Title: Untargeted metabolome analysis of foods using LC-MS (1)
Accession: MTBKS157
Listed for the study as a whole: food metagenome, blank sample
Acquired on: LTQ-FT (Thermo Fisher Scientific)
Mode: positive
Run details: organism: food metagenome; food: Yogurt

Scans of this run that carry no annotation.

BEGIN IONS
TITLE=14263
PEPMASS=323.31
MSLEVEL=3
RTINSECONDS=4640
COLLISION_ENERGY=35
305.2815 100
227.0642 39
182.8815 39
247.4410 34
287.0497 26
221.0936 23
176.9876 21
210.7623 18
279.3218 17
134.9306 17
END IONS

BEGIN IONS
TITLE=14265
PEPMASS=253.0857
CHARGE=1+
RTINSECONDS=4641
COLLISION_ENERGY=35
151.1271 100
235.1448 59
238.2607 30
225.0312 30
169.2023 19
216.1097 14
163.0824 10
128.9903 10
159.8680 9
191.2049 8
END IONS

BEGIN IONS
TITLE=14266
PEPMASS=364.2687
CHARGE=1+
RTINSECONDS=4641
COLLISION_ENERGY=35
346.0125 100
347.0901 74
305.1646 62
275.1644 19
207.2200 13
328.8360 11
191.0559 9
283.0354 8
237.2364 8
279.0683 7
END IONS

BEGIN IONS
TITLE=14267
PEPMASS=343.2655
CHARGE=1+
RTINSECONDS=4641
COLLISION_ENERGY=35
325.3039 100
END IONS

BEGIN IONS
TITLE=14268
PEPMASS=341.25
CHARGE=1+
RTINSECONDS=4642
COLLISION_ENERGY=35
323.2913 100
247.3050 5
END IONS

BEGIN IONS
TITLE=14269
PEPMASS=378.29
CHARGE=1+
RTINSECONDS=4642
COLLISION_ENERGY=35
361.2118 100
360.2176 70
342.9272 32
141.1233 24
228.9030 23
329.2459 17
218.9373 17
311.1490 16
295.1147 16
358.0122 16
END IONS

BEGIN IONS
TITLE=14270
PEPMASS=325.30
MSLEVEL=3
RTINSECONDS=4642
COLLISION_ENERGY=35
307.2880 100
247.2836 28
197.1559 9
109.0066 9
211.0845 9
137.1195 8
283.2796 7
224.9605 6
159.1210 5
163.1332 5
END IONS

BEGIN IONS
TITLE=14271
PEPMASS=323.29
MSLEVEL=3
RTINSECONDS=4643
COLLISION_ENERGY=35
305.3360 100
245.1678 65
182.8916 34
217.2840 19
303.1419 18
189.1473 18
134.9627 17
191.0791 17
212.8176 14
180.8231 13
END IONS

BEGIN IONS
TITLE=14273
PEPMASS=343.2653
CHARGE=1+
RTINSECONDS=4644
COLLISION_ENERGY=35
325.2524 100
END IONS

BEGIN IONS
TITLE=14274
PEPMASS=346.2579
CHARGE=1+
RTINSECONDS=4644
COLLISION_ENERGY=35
328.3665 100
329.1768 54
293.3475 37
275.2411 35
314.8321 30
163.1320 20
311.2496 18
235.2654 18
211.0929 17
300.3607 15
END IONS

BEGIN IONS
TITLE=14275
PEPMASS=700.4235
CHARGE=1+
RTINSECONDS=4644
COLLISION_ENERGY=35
683.3444 100
639.4163 13
308.9794 6
591.7327 6
269.2110 6
297.0367 5
END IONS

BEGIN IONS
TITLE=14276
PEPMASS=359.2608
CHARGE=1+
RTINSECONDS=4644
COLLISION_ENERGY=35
341.2927 100
265.2596 9
251.3042 9
323.2516 5
END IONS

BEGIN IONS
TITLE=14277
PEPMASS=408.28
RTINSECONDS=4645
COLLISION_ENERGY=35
390.3271 100
341.4216 67
391.2921 64
372.8134 50
323.1953 28
370.1693 22
265.2312 17
366.9636 15
359.4391 13
352.3810 12
END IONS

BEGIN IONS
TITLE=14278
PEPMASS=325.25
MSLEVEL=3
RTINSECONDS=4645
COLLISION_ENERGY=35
307.2150 100
247.3346 56
211.1401 11
225.1686 9
109.0390 8
169.1475 8
184.9022 8
279.2160 6
142.8606 6
269.3279 6
END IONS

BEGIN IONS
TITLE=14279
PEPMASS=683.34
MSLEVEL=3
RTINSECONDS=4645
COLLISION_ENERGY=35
639.3608 100
269.1196 90
305.2695 65
551.1581 64
307.9274 46
579.5306 38
507.3262 38
312.9459 35
201.3369 33
322.1541 28
END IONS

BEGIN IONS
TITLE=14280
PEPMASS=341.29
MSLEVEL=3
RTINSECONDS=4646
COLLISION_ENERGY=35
323.3243 100
251.3367 24
134.8801 20
231.5135 16
216.9324 15
233.2036 14
299.1695 9
201.0290 9
275.2717 9
121.1480 8
END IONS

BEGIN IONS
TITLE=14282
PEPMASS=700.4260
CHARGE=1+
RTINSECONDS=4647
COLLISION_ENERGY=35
683.3304 100
595.3270 6
579.5242 5
403.1708 5
END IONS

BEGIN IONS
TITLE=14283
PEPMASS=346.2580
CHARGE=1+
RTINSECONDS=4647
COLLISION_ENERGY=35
328.0782 100
310.9281 34
253.2195 17
275.2390 17
329.0412 16
293.1883 15
191.1941 15
297.0760 13
123.0948 12
235.2315 12
END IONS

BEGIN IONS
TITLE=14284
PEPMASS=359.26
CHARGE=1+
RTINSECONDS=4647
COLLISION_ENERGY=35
341.3052 100
251.2140 17
228.0911 7
317.2162 6
323.2653 6
300.0793 5
283.0967 4
END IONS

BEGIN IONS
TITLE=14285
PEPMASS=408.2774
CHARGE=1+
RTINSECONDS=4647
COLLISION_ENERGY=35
372.7553 100
323.3373 76
341.3642 67
253.2060 51
399.4857 48
265.0932 44
247.0246 44
279.2425 43
257.2466 40
227.1332 31
END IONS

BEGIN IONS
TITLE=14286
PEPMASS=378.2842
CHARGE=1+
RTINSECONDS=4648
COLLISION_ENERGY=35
361.2446 100
360.1824 94
342.7694 48
151.0799 43
133.1219 26
288.9592 23
165.1508 19
211.2658 19
328.7015 18
129.0893 16
END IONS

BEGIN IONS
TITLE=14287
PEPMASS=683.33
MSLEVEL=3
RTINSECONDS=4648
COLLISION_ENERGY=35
323.0783 100
218.8488 99
595.3004 98
403.1946 89
445.3196 81
255.3326 64
265.2769 64
579.3011 57
639.3990 56
251.2440 41
END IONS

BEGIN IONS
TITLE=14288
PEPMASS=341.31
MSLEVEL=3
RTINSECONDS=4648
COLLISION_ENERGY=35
323.3928 100
251.2193 19
121.0607 16
109.1590 11
233.3201 11
253.1770 10
245.3155 9
165.0360 9
215.2855 8
247.3695 7
END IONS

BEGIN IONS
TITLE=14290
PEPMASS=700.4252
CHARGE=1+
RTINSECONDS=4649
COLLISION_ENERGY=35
683.3143 100
269.2314 6
END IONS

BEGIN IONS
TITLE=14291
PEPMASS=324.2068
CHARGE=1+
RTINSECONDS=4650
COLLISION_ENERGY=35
268.2096 100
END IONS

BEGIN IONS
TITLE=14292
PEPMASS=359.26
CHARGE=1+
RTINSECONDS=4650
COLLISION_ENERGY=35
341.2638 100
251.2345 16
315.3174 12
265.2794 6
323.2954 5
END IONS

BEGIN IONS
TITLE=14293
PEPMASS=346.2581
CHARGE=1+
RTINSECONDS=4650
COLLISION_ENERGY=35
293.2853 100
315.1451 68
327.6595 66
275.1924 56
208.9610 44
211.1949 36
237.1792 36
233.2918 33
221.1521 30
338.0052 30
END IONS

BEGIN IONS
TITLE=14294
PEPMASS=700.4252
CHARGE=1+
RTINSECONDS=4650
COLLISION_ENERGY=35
684.3950 100
683.3146 86
312.9893 10
441.3041 5
255.2568 5
665.3940 5
397.3431 5
693.4862 5
595.3752 5
489.4772 4
END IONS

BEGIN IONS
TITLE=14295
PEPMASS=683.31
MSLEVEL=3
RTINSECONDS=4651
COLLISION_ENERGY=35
639.4465 100
297.2357 85
268.9875 57
535.4420 57
579.3464 53
595.3286 48
507.9196 45
463.3275 43
577.4717 42
353.2797 40
END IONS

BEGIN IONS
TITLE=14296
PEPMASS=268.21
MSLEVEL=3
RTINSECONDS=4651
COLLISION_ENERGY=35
212.0569 100
252.2227 9
END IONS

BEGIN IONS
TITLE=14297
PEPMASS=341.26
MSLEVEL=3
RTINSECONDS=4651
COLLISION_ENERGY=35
323.3202 100
251.3802 27
187.1151 24
233.2010 20
138.9655 15
173.0751 10
299.3496 10
211.3040 8
159.1820 7
273.1604 7
END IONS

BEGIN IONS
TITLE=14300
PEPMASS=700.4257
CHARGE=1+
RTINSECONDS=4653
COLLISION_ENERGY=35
683.2880 100
684.3296 66
269.0575 6
313.0621 5
595.3862 4
END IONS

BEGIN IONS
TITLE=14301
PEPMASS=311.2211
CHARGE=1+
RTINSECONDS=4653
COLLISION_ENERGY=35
293.2053 100
275.3445 15
253.1277 9
239.0544 6
211.0811 6
END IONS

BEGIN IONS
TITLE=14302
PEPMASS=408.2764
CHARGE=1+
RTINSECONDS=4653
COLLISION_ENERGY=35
390.7621 100
323.0292 83
389.9802 67
355.2047 34
359.1906 28
372.3325 26
267.2109 25
392.1937 24
376.6901 22
284.0868 22
END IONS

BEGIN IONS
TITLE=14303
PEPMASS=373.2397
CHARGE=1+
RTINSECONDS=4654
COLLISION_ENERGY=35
355.3519 100
337.2319 26
279.1668 22
285.1616 14
281.2694 14
197.2133 8
313.2828 7
270.9403 5
309.0758 5
328.3989 5
END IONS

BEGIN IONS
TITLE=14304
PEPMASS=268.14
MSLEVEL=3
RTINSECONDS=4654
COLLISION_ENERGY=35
212.1167 100
END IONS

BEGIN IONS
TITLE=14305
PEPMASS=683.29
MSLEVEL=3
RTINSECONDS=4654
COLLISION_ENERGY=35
265.2632 100
579.2576 88
278.3019 34
445.2222 31
419.4670 28
309.1368 27
295.2988 23
397.3840 17
665.3171 17
401.3516 16
END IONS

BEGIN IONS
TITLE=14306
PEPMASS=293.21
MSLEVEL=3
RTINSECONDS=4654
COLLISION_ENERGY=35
275.2636 100
235.2004 35
134.9836 14
165.1647 13
109.0005 11
251.3047 11
284.3096 10
257.1978 9
196.9556 9
163.1873 8
END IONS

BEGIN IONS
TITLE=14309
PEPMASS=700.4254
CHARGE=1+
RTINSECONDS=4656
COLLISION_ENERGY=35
683.2921 100
684.3256 63
579.3715 5
396.9388 5
END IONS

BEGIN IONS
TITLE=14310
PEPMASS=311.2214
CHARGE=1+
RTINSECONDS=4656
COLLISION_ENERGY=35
293.2189 100
253.2731 25
275.2821 15
END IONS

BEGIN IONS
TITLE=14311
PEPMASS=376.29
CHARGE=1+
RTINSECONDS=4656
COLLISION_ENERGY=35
341.2750 100
359.1865 81
358.1459 56
354.3055 25
327.2390 23
291.0557 18
139.1287 17
285.8314 15
250.9534 15
280.0035 11
END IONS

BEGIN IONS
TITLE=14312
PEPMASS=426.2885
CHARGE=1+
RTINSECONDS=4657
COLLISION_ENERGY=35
408.4579 100
407.7855 31
339.2379 28
409.2838 26
382.2244 25
377.2908 16
380.6914 16
390.4347 14
159.1471 12
391.1045 11
END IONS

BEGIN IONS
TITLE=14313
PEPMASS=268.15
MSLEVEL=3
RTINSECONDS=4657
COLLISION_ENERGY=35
212.0804 100
252.2937 6
END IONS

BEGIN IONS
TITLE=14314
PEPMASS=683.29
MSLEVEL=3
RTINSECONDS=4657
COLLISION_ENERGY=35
269.2227 100
579.2547 96
396.8325 78
674.5453 74
437.5527 64
411.4633 59
219.3836 52
298.9417 40
308.9991 37
220.9676 34
END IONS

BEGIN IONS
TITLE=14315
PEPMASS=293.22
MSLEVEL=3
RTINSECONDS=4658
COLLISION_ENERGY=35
275.1862 100
235.2383 18
257.1743 15
207.2357 7
237.1457 6
92.7941 5
223.0037 5
233.0500 5
153.1282 4
169.2187 4
END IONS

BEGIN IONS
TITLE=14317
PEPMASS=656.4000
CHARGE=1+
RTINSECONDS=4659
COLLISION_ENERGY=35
639.2653 100
535.2545 11
234.9804 4
269.1894 4
637.7715 4
END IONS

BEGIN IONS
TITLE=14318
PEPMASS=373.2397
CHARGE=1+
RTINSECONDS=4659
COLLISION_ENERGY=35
355.2469 100
354.3582 41
279.2502 20
337.3139 13
265.3209 9
281.2440 7
243.1298 5
154.9311 4
271.2813 4
160.9738 4
END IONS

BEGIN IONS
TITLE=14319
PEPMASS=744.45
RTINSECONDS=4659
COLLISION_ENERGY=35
727.2896 100
278.8237 25
686.3314 14
595.3015 12
708.3182 12
690.3312 11
727.8953 10
560.8647 8
397.4488 8
265.1266 6
END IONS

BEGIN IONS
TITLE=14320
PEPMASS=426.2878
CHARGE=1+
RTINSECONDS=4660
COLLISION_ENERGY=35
408.0290 100
263.2487 23
366.2920 16
409.3392 16
223.1507 13
381.0011 9
391.4054 7
197.1987 7
336.2646 6
298.1737 6
END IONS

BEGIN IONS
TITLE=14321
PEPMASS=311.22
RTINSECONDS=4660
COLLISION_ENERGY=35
293.2923 100
275.2195 15
211.1792 9
253.1590 8
225.1486 5
223.1232 5
239.0083 4
124.9288 4
209.1227 4
237.0464 4
END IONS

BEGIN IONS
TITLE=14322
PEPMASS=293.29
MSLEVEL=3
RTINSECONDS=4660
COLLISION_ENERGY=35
275.2656 100
251.1860 28
235.1501 25
257.2546 25
222.8740 19
247.2790 18
233.1594 12
197.0361 10
173.1670 9
130.6814 7
END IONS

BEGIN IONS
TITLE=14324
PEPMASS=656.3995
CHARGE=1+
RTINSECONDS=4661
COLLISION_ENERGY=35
639.3355 100
535.4146 8
END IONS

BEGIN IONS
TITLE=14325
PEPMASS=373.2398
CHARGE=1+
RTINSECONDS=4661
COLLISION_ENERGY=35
355.2996 100
354.2984 48
364.3565 18
336.3267 17
279.1722 14
337.1818 12
253.8127 7
281.0525 6
284.7757 6
245.2584 5
END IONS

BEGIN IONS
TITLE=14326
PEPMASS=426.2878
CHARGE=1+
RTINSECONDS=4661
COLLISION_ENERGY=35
408.3656 100
404.7939 38
415.2484 32
391.3483 22
171.1744 17
377.2995 13
139.1671 13
339.1064 12
329.3775 12
281.2674 10
END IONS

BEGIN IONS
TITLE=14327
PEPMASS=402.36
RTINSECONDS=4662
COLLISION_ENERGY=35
283.2914 100
END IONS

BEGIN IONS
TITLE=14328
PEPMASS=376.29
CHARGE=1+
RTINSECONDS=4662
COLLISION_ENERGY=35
359.1230 100
341.2498 72
358.1332 70
223.1780 27
282.2524 14
326.0916 13
207.1748 12
345.2226 12
271.9560 10
342.1528 10
END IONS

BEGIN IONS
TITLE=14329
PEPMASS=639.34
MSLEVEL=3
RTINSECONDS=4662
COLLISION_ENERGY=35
269.1065 100
309.1631 34
342.9522 29
455.1157 29
402.9196 27
235.1439 20
225.2019 18
313.1506 18
535.3165 18
621.2216 15
END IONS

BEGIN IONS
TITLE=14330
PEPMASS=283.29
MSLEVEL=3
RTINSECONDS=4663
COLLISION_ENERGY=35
108.9465 100
82.8243 95
177.2583 82
163.2054 78
85.2020 48
237.3925 43
99.0634 40
149.0215 40
219.3932 33
97.1759 22
END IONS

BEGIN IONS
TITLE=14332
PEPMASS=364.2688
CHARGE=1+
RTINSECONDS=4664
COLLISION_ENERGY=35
346.1156 100
305.1109 65
347.3193 52
329.0986 32
277.7483 17
203.1237 17
308.8545 16
198.9766 11
147.0246 11
149.1098 11
END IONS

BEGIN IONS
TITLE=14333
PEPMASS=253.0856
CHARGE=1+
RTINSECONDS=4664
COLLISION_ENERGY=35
151.0916 100
235.0470 95
211.1274 40
225.2480 32
231.9837 19
217.1813 14
194.9592 13
185.2273 12
237.9885 11
193.0090 11
END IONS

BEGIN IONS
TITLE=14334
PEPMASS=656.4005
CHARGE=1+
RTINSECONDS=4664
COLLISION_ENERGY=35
639.3433 100
269.0929 8
END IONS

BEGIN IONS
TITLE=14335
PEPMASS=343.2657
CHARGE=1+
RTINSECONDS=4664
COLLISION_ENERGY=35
325.2653 100
307.3026 4
END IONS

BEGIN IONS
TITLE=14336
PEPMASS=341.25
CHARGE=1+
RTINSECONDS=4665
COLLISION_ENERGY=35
323.3014 100
END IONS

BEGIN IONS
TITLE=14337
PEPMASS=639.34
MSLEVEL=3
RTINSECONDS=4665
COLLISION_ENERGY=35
535.4959 100
595.2189 86
411.2681 58
620.2203 57
170.6354 44
268.9724 39
221.1553 37
357.3268 35
427.4864 33
507.2506 32
END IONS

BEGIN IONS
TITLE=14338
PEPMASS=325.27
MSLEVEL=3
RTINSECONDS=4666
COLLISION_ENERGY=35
307.2846 100
247.2135 69
184.8922 12
109.0240 12
181.0563 10
210.9297 10
123.1394 8
156.8921 8
183.1556 6
269.4278 6
END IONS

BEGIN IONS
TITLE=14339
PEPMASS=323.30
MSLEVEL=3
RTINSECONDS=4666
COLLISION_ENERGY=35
305.2409 100
247.2663 48
245.2392 19
183.1226 19
253.1463 18
169.1278 14
280.7508 10
197.0243 10
134.9745 10
181.0351 9
END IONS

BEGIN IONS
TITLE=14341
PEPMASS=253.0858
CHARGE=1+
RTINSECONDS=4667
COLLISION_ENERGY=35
235.1775 100
151.0510 75
238.1901 24
217.2040 19
151.8884 18
179.0615 13
185.0404 10
174.9746 9
210.8430 8
226.0525 8
END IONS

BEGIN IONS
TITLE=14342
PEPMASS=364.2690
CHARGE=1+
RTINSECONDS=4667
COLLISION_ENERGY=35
347.2354 100
346.0592 64
305.2218 55
328.7562 13
202.8532 8
147.1642 6
333.2237 5
237.2865 5
172.8256 5
185.0172 5
END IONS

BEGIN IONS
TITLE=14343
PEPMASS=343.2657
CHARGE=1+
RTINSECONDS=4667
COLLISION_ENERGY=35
325.2467 100
END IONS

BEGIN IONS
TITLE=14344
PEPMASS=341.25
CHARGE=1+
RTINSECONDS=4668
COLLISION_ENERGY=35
323.2531 100
247.2320 4
END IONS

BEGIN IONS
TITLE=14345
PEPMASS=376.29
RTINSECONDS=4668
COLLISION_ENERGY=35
359.1507 100
341.2528 91
358.1620 79
327.0892 45
308.9455 20
367.0875 20
311.2830 17
291.1036 17
165.1178 15
225.0851 14
END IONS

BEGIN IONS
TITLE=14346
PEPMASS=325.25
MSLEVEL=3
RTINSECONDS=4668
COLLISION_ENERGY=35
307.3479 100
247.3049 43
183.1114 10
225.2571 9
109.0965 9
211.1525 9
157.0639 7
169.0565 7
283.2016 6
151.0244 6
END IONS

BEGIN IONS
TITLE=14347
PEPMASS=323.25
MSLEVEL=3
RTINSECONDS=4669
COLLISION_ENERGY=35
305.3273 100
247.3459 44
183.0978 43
244.9915 31
295.2467 27
287.2261 24
239.3440 21
197.1597 21
267.3326 16
211.0535 15
END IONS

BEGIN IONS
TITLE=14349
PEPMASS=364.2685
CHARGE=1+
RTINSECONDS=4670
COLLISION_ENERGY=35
346.1380 100
347.2494 76
305.0317 39
328.3152 25
126.9836 19
237.2698 15
155.1635 13
244.9278 13
107.0060 12
330.2892 12
END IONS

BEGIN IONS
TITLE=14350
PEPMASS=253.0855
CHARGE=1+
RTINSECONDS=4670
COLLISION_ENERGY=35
151.0378 100
235.1214 87
225.1864 29
238.0932 19
217.2129 16
129.0135 10
169.0064 9
152.9812 8
177.1102 7
198.0565 7
END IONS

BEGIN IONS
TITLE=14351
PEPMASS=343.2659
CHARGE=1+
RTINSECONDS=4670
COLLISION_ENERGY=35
325.2822 100
END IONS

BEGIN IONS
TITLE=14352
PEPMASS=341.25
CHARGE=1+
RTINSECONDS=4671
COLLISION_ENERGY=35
323.3001 100
END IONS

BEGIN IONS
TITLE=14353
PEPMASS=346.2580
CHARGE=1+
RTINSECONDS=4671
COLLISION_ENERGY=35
328.1551 100
310.3160 47
295.2637 39
275.2492 33
293.2753 25
329.0440 22
228.9508 19
297.0824 19
311.1420 17
193.1227 14
END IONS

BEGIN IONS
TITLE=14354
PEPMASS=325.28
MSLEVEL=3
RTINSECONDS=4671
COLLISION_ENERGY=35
307.1865 100
247.2986 30
289.2292 14
128.9672 10
151.1302 8
211.0559 7
159.0849 7
197.1611 7
183.0919 6
155.0607 6
END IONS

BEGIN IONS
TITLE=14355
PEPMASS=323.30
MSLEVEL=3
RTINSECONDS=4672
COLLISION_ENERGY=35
305.2186 100
245.1994 57
183.0734 46
166.8401 45
294.9700 37
135.1965 36
287.3041 33
287.9643 32
149.1508 29
247.3825 28
END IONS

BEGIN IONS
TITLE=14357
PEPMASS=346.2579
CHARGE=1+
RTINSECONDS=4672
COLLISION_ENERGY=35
328.3293 100
275.2449 57
310.9297 33
296.9094 31
295.1637 31
293.2408 31
329.1038 30
261.1428 22
342.1193 20
199.0446 19
END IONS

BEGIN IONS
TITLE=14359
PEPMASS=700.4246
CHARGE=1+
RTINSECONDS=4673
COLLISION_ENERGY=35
683.3425 100
639.2365 21
579.4427 11
529.2326 8
595.2443 7
681.5945 6
297.0989 6
436.2497 5
608.1281 4
620.5809 4
END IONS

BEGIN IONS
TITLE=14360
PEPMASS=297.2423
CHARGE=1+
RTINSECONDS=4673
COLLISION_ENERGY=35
279.2479 100
261.1945 5
239.2083 4
END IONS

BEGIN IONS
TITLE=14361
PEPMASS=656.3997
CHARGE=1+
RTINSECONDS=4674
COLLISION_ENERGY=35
640.3684 100
639.1918 26
551.5175 4
END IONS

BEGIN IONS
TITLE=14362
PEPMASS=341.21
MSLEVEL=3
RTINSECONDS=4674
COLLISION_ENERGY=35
323.3476 100
233.1962 26
151.2117 18
251.2581 10
311.1293 10
267.3300 9
172.8865 8
148.9144 8
247.4662 7
271.1011 6
END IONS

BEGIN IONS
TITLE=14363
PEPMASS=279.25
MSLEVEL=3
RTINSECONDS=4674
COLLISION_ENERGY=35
261.2032 100
243.2497 64
221.1434 64
203.1114 40
185.4114 27
98.6546 22
251.3010 21
237.2354 16
161.3686 14
120.9703 12
END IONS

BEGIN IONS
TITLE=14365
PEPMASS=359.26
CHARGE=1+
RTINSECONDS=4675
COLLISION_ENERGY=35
341.2243 100
251.3040 20
265.2549 10
247.1371 5
END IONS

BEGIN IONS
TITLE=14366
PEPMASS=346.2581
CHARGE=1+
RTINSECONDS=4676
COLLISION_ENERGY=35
328.7214 100
275.1264 48
327.8514 42
314.8079 25
253.2318 19
297.0077 18
295.2121 15
137.1568 15
191.0451 13
217.1268 13
END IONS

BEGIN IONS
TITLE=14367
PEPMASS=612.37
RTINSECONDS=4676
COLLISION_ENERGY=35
595.3260 100
576.4692 6
594.7193 5
END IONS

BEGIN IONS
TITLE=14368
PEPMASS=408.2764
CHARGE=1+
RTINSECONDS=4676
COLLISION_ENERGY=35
372.9286 100
265.3275 33
251.2000 28
341.3132 26
359.1777 20
262.9731 19
391.4057 17
306.2897 16
237.0847 16
286.1740 16
END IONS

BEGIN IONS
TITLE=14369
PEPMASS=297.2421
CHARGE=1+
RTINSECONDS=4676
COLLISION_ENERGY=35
279.1859 100
261.1827 7
239.1722 6
END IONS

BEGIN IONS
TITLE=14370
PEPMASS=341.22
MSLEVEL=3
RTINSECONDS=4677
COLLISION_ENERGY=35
323.3478 100
247.3387 46
251.4833 23
145.0943 10
271.1390 8
187.0485 8
225.1322 6
299.8121 5
176.9548 5
193.2817 4
END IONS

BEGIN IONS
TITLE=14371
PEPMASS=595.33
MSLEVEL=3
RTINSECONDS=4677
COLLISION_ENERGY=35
551.3194 100
491.2714 89
269.1628 59
193.0607 56
264.8850 49
576.9598 45
507.1802 40
359.3115 35
309.0588 33
401.2989 25
END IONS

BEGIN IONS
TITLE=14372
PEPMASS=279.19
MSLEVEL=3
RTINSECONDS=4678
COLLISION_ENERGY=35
261.2524 100
221.0771 61
243.2751 44
151.0814 29
149.2479 23
237.2712 19
163.1126 18
182.9504 18
138.9991 15
169.0176 14
END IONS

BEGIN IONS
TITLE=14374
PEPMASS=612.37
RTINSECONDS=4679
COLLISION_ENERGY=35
595.3712 100
594.7375 14
END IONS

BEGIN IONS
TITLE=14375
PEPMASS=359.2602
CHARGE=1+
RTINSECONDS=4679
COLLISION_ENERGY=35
341.2367 100
265.2158 5
END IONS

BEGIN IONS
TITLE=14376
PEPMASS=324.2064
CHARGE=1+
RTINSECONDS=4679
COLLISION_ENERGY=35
268.1613 100
END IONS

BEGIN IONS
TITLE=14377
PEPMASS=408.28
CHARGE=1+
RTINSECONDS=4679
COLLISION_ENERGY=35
390.3612 100
391.2898 45
341.3406 23
323.3286 20
201.1182 16
344.7943 15
241.1074 14
355.1029 13
359.0474 13
247.1971 12
END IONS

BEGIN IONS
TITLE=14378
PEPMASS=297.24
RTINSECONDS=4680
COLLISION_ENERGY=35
279.2640 100
239.2349 9
261.2421 6
END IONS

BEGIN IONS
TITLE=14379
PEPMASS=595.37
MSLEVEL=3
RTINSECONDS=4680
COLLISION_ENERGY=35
491.3214 100
489.1920 67
313.2238 65
269.1100 61
309.2139 50
490.4766 31
507.2975 28
271.3291 26
577.2124 22
297.0949 21
END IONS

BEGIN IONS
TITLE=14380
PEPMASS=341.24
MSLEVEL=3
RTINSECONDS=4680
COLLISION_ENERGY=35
323.2731 100
135.0100 27
259.2349 20
247.1248 19
172.8121 18
149.1823 13
211.0081 12
251.3609 10
107.1238 9
215.2260 8
END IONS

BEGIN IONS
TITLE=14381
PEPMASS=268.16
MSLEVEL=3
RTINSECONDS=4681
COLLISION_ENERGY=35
212.0347 100
252.2040 6
END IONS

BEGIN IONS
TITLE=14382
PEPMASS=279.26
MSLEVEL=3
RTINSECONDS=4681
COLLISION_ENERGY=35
261.2685 100
243.3088 52
221.2834 36
182.9551 20
203.0781 16
135.1301 14
251.1852 13
237.2648 12
169.2663 11
122.9766 10
END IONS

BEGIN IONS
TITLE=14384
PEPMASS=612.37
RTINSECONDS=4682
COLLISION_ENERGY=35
595.3295 100
507.2699 8
489.4113 6
444.9537 5
313.0188 5
END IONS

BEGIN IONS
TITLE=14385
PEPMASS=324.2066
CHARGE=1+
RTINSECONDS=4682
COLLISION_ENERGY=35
268.1743 100
END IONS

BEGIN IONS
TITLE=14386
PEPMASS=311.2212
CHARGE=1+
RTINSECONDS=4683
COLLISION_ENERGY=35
293.2554 100
253.0287 7
302.1236 4
211.0554 4
END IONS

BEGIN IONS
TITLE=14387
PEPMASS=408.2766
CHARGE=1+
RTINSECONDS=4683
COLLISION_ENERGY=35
390.3983 100
391.2357 34
247.0585 22
341.2914 17
359.0299 17
373.2037 16
323.3344 13
227.1246 12
305.2490 12
294.2657 9
END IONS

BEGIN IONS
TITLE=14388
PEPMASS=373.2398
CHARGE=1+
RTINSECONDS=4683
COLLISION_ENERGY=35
355.3472 100
265.1640 11
339.2252 9
337.1469 8
196.9292 6
267.0315 6
283.2973 6
299.2923 5
251.2705 5
322.8170 5
END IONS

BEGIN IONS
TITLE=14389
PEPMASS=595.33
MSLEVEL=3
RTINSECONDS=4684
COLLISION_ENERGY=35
491.1819 100
447.1807 60
172.8721 55
551.0958 52
445.2504 46
209.1832 44
269.1874 40
488.3900 40
312.6219 36
489.2285 31
END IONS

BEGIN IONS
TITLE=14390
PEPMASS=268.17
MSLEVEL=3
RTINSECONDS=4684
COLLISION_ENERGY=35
212.0493 100
252.2649 7
END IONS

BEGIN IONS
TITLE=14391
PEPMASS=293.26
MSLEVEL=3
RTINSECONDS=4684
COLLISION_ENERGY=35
275.2689 100
235.2316 39
209.1620 22
197.1691 19
189.0680 17
251.3272 15
229.3828 14
181.0904 12
233.2193 11
257.1919 11
END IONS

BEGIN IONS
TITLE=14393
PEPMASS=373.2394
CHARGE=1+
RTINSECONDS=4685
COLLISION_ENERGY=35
355.3826 100
279.2892 29
337.3278 23
243.1163 11
265.2042 9
299.1651 7
356.0850 6
269.2465 5
341.0810 5
END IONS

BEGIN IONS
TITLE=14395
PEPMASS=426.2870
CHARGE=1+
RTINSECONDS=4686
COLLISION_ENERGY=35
408.3669 100
380.3792 24
395.3805 22
368.9015 17
362.2117 12
409.3451 12
399.2567 11
379.0536 11
176.9718 10
377.3304 9
END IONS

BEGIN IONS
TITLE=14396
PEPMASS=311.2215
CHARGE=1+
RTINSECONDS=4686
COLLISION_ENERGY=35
293.1810 100
275.1642 15
253.2679 12
283.1539 4
END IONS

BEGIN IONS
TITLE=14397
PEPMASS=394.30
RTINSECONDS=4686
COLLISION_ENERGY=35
377.3416 100
341.4190 60
319.2870 26
326.3110 20
362.8347 19
263.9489 13
353.1212 12
153.0672 8
322.2905 7
344.7709 7
END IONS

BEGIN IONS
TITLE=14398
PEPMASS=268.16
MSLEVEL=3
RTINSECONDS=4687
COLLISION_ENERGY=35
212.1253 100
252.1442 6
END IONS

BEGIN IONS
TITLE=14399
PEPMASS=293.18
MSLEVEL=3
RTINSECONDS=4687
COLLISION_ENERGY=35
275.1960 100
110.0585 44
235.0162 38
155.2271 32
123.0569 21
207.2570 16
211.2208 16
199.3295 15
165.2016 13
208.8784 13
END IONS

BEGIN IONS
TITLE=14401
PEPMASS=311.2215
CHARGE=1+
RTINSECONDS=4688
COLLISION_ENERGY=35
293.1982 100
275.1505 13
253.0908 9
211.1673 6
251.2349 4
END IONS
